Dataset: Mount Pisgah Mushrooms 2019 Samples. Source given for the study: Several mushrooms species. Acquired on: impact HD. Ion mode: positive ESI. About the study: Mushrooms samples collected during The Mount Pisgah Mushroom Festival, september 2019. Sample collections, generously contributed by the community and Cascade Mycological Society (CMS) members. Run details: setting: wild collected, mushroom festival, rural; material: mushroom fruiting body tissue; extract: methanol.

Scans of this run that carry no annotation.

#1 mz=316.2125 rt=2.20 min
69.0364 4
72.0503 28
74.0297 4
84.0504 4
86.0675 100
87.0706 5
104.0453 7
114.0658 5
116.0462 15
120.0565 5
128.0819 7
129.0800 4
142.0999 8
159.0908 47
170.9925 4
171.1278 28
172.0765 8
173.1083 54
187.1246 7
188.9986 3
199.1632 19
203.1199 4
205.0993 4
217.1366 5
269.0334 4

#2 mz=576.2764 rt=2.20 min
84.0152 8
101.0441 21
116.0458 6
120.0557 28
129.0417 17
146.0708 8
177.0839 7
186.0686 15
200.0855 18
203.0960 10
205.0791 37
206.0807 5
226.1014 26
227.0868 38
228.0888 6
231.0947 6
257.1107 13
262.1046 100
263.1078 14
288.1230 5
305.1479 43
306.1499 6
310.1636 9
314.1346 17
316.1208 11
333.1454 46
334.1441 8
350.1728 23
351.1709 6
373.1432 14
416.1854 9
433.2118 12
444.1826 5
461.2102 30
462.2106 9
576.2739 6

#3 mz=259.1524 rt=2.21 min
70.0345 9
84.0155 5
84.0517 100
84.9996 98
85.0547 7
86.0008 4
86.0685 18
98.0325 5
102.0266 6
103.0278 14
104.0807 7
115.0265 6
116.0464 23
120.0558 58
129.0173 5
129.0790 39
130.0036 4
130.0615 50
130.9776 6
132.0614 5
133.0608 4
142.0240 5
142.0404 8
144.0792 7
147.0894 11
148.9964 4
157.0540 5
158.0374 4
159.0650 5
168.1154 6
179.0151 9
187.0686 5
195.1298 4
199.0803 6
200.0796 4
259.1517 9

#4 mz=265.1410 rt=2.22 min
70.0344 6
72.0501 27
84.9992 90
86.0032 6
103.0274 11
105.0076 25
116.0456 14
120.0558 100
121.0597 7
144.0792 10
166.0667 7
207.0472 10

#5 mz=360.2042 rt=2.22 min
69.0391 5
70.0346 10
72.0499 16
84.0157 15
86.0676 100
87.0690 5
102.0280 27
116.0449 21
120.0552 4
129.0422 20
130.0404 6
132.0562 6
132.0774 5
144.0450 6
148.0386 32
159.0695 31
162.0557 11
170.0404 15
170.0983 11
173.1086 17
181.0788 21
183.0928 18
184.0761 13
185.1459 41
186.0947 14
187.0677 4
197.1096 33
198.1118 9
201.1047 13
209.0267 4
209.0736 3
213.1440 8
215.1222 53
216.1261 5
229.1385 5
247.1145 16

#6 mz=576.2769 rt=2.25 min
84.0149 5
101.0442 15
116.0446 8
120.0560 26
129.0418 17
146.0695 7
158.0709 6
177.0829 7
186.0683 17
200.0845 20
203.0960 11
205.0792 42
226.1028 30
227.0869 43
228.0903 5
231.0969 7
244.1130 6
248.1244 6
257.1099 10
262.1046 100
263.1074 17
305.1494 39
306.1508 8
314.1346 17
315.1362 6
316.1188 11
333.1449 41
334.1482 10
350.1721 28
351.1763 7
373.1414 15
416.1873 9
433.2130 9
444.1821 7
461.2086 29
462.2111 11

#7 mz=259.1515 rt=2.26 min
70.0354 5
84.0515 100
84.9986 4
85.0358 9
85.0560 6
86.0683 10
91.0272 3
95.0245 4
98.9590 3
103.0287 12
109.9969 3
112.0621 4
116.0463 7
120.0557 58
129.0780 35
130.0623 41
141.0787 3
146.0958 4
147.0898 15
259.1526 6

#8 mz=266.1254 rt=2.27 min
84.9994 100
103.0269 3
105.0074 24
116.0451 5
117.0476 3
120.0557 22
121.0596 15
123.0190 7
136.0378 3
144.0792 12
207.0462 10
266.1258 7

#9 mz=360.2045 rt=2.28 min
72.0504 21
84.0152 12
86.0674 34
102.0281 29
116.0447 10
120.0542 8
132.0784 19
138.0677 21
148.0375 3
155.0960 8
156.0805 30
182.1094 5
183.0934 100
184.0967 12
185.1459 10
186.0927 5
201.1052 97
202.1099 8
211.0917 5
215.1223 6
229.1020 7
231.1543 5

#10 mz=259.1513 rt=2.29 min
70.0346 6
84.0141 5
84.0516 100
84.9984 5
85.0367 9
85.0550 7
86.0682 8
102.0638 3
103.0280 6
112.0508 3
116.0439 8
120.0559 43
129.0787 23
130.0618 51
140.9765 4
146.0952 6
147.0906 11
259.1506 8

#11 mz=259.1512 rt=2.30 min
70.0352 5
84.0149 4
84.0516 100
84.9985 4
85.0357 10
85.0547 4
86.0665 7
93.0421 4
102.0639 4
103.0268 6
116.0453 6
120.0557 39
129.0775 28
130.0614 36
140.9772 7
146.0938 5
147.0916 10
201.0016 3
259.1526 6

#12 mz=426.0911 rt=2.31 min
70.0345 8
84.0142 7
86.0678 8
104.0228 8
106.9686 6
116.0439 7
117.0328 6
120.0559 29
120.9852 18
130.0267 11
132.9871 6
136.0525 20
140.9782 5
147.9989 23
148.0364 5
148.9838 17
149.0049 27
150.0145 8
157.9849 10
175.9962 100
176.9812 37
177.9925 5
194.0084 66
195.0100 10
204.9773 5
206.0092 17
213.1056 15
215.1209 7
233.0215 10
234.0054 41
235.0083 6
262.0004 12
279.0285 13
297.0433 12
310.1647 8
351.0518 8

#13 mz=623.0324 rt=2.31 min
289.9324 5
331.9447 8
351.9506 6
353.9474 4
393.9634 15
413.9702 9
415.9660 9
455.9826 12
457.9770 4
475.9900 17
477.9846 30
540.0029 82
541.0079 9
558.0147 24
623.0307 100

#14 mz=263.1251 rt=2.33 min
70.0342 6
103.0272 14
116.0451 25
120.0555 100
121.0593 6
140.9774 5

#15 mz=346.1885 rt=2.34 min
72.0506 15
84.0145 8
86.0671 66
87.0713 5
88.0104 12
97.9956 7
99.0646 6
102.0269 16
104.0439 21
109.9972 5
116.0456 5
124.0519 5
127.0619 34
128.0464 8
130.0616 5
132.0774 15
141.0793 41
142.0630 41
152.0484 12
155.0587 23
155.0955 5
156.0801 37
169.0766 28
170.0612 6
183.0564 7
183.0945 9
184.0760 5
186.1042 30
187.0885 89
188.0926 8
201.1054 100
202.1099 10
215.0852 40
215.1224 34
243.1179 7
245.0225 7

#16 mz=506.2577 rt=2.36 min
70.0343 6
136.0521 34
173.0718 100
174.0746 9
207.0955 68
208.0988 9
235.0921 38
236.0954 6
272.1470 5

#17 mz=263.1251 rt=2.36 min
70.0337 7
103.0272 14
116.0449 27
120.0557 100
121.0585 5
140.9778 6

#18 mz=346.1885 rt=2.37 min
72.0504 9
86.0679 17
88.0110 5
116.0450 4
124.0529 3
127.0623 22
128.0466 4
132.0792 7
141.0795 6
142.0636 53
143.0673 4
146.0967 4
152.0486 10
169.0768 9
170.0602 8
173.0742 3
183.0922 5
186.1043 4
187.0888 100
188.0923 7
198.0576 6
201.1048 8
215.0867 9
344.1821 3

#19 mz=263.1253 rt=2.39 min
70.0337 5
103.0274 14
116.0451 26
120.0554 100
121.0586 8
140.9772 9

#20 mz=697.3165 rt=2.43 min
84.9992 10
127.0145 16
145.0271 29
146.0304 3
156.0550 10
163.0390 28
173.1082 42
174.1123 5
201.1053 14
299.1240 6
310.1401 62
311.1422 11
354.1679 100
354.6694 40
355.1718 9
370.2021 6
398.1968 10
409.2134 4
435.1997 3
454.2303 6
454.7333 4
580.3102 3
597.2550 4
597.7559 4
598.3185 4
610.2942 5
622.0284 3

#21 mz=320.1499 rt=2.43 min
70.0343 61
72.0505 3
86.0677 38
118.0609 17
120.0557 15
127.0624 100
128.0654 5
155.0596 18
159.0916 27
166.0671 4
173.1082 7
187.0903 4
201.1041 4
205.1008 30
257.1155 4
263.1251 39
264.1264 3
303.1246 4

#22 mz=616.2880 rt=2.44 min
84.9991 5
86.0676 3
110.0447 3
127.0149 10
130.0612 3
145.0271 12
156.0553 17
157.0752 3
163.0394 8
173.1083 55
174.1108 6
185.0726 6
201.1052 18
213.0804 6
213.1054 3
215.1228 4
281.1115 3
299.1236 10
310.1395 62
311.1424 8
354.1682 100
354.6696 31
355.1709 8
370.2010 5
398.1969 11
409.2119 3
435.1948 3
516.2230 4
516.7268 3
523.2578 3
610.2943 8

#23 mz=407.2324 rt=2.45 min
86.0673 36
96.0168 7
120.0558 100
121.0592 8
126.0006 8
127.0094 4
128.0829 6
148.0388 11
164.0860 39
165.0881 6
168.0812 6
185.0789 43
186.0811 18
187.0756 5
188.0508 8
194.0996 12
196.1156 16
210.0953 11
212.1111 30
213.1127 4
230.1228 91
231.1266 12
233.1494 20
245.1704 10
258.1212 7
276.1295 5
277.1769 5
295.1169 20
323.1859 79
324.1904 15
325.1991 5
353.1981 16
354.2016 4
371.2089 17
372.2133 5
389.2223 7

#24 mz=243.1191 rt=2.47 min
84.0154 100
85.0191 5
86.0676 79
132.0784 21
136.0384 3
197.1088 9
241.1259 4

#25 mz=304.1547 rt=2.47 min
72.0501 13
86.0675 7
130.0409 16
132.0569 36
133.0602 4
142.0422 9
143.0955 3
144.0580 35
145.0603 3
146.0377 37
147.0411 4
159.0704 85
160.0542 3
160.0733 8
170.0399 21
188.0517 100
189.0548 10
205.0793 10
287.1264 5

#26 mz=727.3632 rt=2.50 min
84.9994 3
86.0673 9
132.0784 9
145.0271 4
159.0555 18
171.0927 18
187.1256 3
215.1221 35
216.1252 5
226.1395 5
227.1237 4
233.1333 69
234.1375 8
244.1499 4
245.1705 5
254.1354 5
272.1465 84
273.1507 11
290.1588 28
291.1624 4
339.2274 4
357.2410 3
367.2237 3
385.2369 100
386.2392 21
398.1869 3
403.2481 91
404.2517 22
405.2527 3
427.2503 3
511.2738 7
565.3047 6
727.3604 9

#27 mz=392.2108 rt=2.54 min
70.0342 19
86.0676 6
120.0560 4
136.0522 4
182.0613 5
183.1304 6
211.1268 3
279.1211 100
280.1244 14

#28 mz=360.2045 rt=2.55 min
70.0345 5
72.0503 25
84.0154 23
86.0679 100
102.0275 45
116.0432 7
118.0614 20
120.0555 15
126.0304 31
129.0410 11
130.0636 6
132.0777 35
138.0302 5
138.0671 8
144.0429 43
146.0949 28
152.0850 7
154.0276 13
155.0966 9
166.0298 11
171.0556 15
182.1086 12
183.0942 77
184.0409 10
186.0896 5
189.0695 35
197.1107 58
198.1132 12
201.1052 70
215.1222 68
217.0650 9
219.1306 5
229.1032 72
230.1041 7
243.1187 64
244.1207 7

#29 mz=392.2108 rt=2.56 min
70.0342 33
86.0673 15
116.0449 4
120.0557 17
136.0522 16
146.0944 4
165.0339 4
182.0610 6
183.1293 4
211.1267 4
233.1128 4
279.1210 100
280.1237 15

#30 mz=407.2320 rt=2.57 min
81.0041 4
86.0674 16
120.0559 24
128.0827 5
132.0788 4
135.0566 5
136.0521 12
138.0323 4
159.0696 6
164.0863 60
165.0895 7
168.0806 8
178.1020 4
186.0925 6
194.0984 14
195.1032 4
196.1148 22
197.1182 4
210.0953 20
212.1111 30
213.1151 7
214.1270 4
230.1231 75
231.1262 10
245.1710 7
248.1345 4
255.1532 4
258.1196 6
277.1775 11
323.1858 100
324.1891 22
325.1984 6
353.1975 19
371.2096 17
372.2123 6
389.2221 5

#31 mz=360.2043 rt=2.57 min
70.0341 10
72.0501 48
73.0531 6
84.0156 23
86.0675 45
102.0274 44
116.0448 27
120.0555 100
121.0580 5
126.0297 8
129.0396 6
129.0784 10
132.0781 73
133.0818 6
138.0311 5
141.0417 5
143.0951 10
144.0417 11
146.0945 13
156.0505 5
166.0290 21
172.0937 7
183.0939 18
184.0414 22
189.0685 11
197.1104 75
198.1132 8
201.1053 84
202.1090 9
215.1201 10
217.1228 5
219.1323 25
225.1080 9
229.1023 33
243.1189 84
244.1225 7

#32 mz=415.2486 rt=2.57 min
70.0338 5
72.0498 35
86.0676 19
116.0451 47
117.0489 5
128.0830 14
129.0787 6
130.0607 7
138.0686 6
143.0948 4
155.0951 9
157.0752 4
166.0650 4
171.0901 4
172.0511 4
172.0871 10
173.0748 5
173.1081 64
174.1117 6
183.0937 100
184.0961 10
186.0911 4
187.0900 8
198.9955 4
201.1053 41
202.0630 4
202.0894 9
213.1060 7
215.1212 21
237.1425 5
254.1695 5
282.1680 15
283.1713 4
302.2057 13
320.1292 4
368.1543 15

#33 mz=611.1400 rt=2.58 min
120.0565 29
121.0033 84
130.0617 18
136.0519 22
147.0902 22
163.0166 40
175.0196 73
187.0906 16
203.0136 30
203.0822 19
213.1077 22
217.0314 38
231.0796 22
245.0289 50
245.0983 16
310.1643 22
337.0638 81
338.0642 28
339.0770 100
340.0759 26
353.0567 18
355.0735 26
356.0705 14
365.0558 70
366.0562 15
377.1415 17
378.0570 16
381.0495 23
406.0500 18
424.0678 28
441.0880 16
449.0829 19
455.0666 19
461.0788 29
577.1470 23
609.2947 15

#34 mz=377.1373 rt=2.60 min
86.0671 7
120.0557 7
141.0790 3
159.0703 4
172.0665 16
198.0487 5
200.0641 6
200.1102 6
216.0611 8
243.0724 100
244.0754 13
245.0765 5
248.0996 6
359.1256 4
377.1372 33

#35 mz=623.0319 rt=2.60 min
120.0552 4
269.9249 5
289.9316 6
331.9436 8
351.9528 4
393.9630 17
395.9599 4
413.9720 11
415.9660 10
455.9821 16
457.9777 6
475.9886 18
477.9838 30
478.9833 4
540.0038 90
541.0052 9
558.0175 26
623.0319 100

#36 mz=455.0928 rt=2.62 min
120.0561 5
121.0036 100
122.0069 10
131.0257 5
147.0210 5
163.0180 45
164.0226 5
175.0190 30
176.0222 5
201.0370 10
203.0162 39
204.0202 6
211.0214 5
217.0327 9
227.0183 5
229.0335 33
230.0387 6
236.0968 7
239.0190 6
245.0989 6
255.0136 8
257.0294 10
276.1950 4
281.0672 7
283.0110 8
309.0301 4
309.0659 8
321.0647 4
337.0609 59
338.0641 14
339.0768 76
340.0804 16
363.0785 5
365.0569 21
373.0648 7
419.0680 7

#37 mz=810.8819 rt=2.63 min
85.0010 23
86.0678 16
127.0149 28
145.0272 42
163.0411 40
171.0917 22
187.0893 38
188.0910 19
213.1047 18
297.1420 43
310.1400 77
315.1557 39
339.0788 18
354.1648 15
355.0718 79
356.0767 29
381.0518 18
398.1960 22
400.2480 38
410.2340 31
428.2081 44
428.2392 30
429.2202 14
429.2524 14
465.0759 46
466.0814 17
484.2700 15
531.2540 13
567.7955 67
568.2956 46
568.7968 22
591.1076 17
646.3208 24
648.8185 14
707.3500 100
708.3486 37

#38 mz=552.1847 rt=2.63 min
104.0806 20
112.9973 41
114.0005 5
121.0033 15
136.0507 5
155.0123 62
156.0151 5
163.0177 19
175.0181 9
177.0353 5
187.0895 7
198.0209 8
203.0146 5
213.1064 10
214.0905 100
215.0952 14
215.1227 5
216.1183 6
217.0330 9
227.0164 5
229.0350 5
245.0285 27
245.1021 5
246.0336 8
263.1248 7
287.0418 5
308.1367 8
309.0633 4
337.0606 18
339.0777 27
340.0772 6
365.0563 15
366.0602 6
407.0714 5
429.1350 5
552.1839 70

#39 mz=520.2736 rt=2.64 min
70.0339 11
136.0523 32
187.0889 100
188.0915 11
207.0955 60
208.0986 8
231.1187 5
235.0918 26
236.0959 5
286.1621 3

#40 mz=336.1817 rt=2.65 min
72.0499 48
110.0468 3
116.0443 6
120.0556 100
121.0586 8
131.0277 3
143.0953 97
146.0379 5
149.0364 5
166.0659 62
167.0676 4
171.0933 10
180.0814 6
191.0987 5
237.1085 9
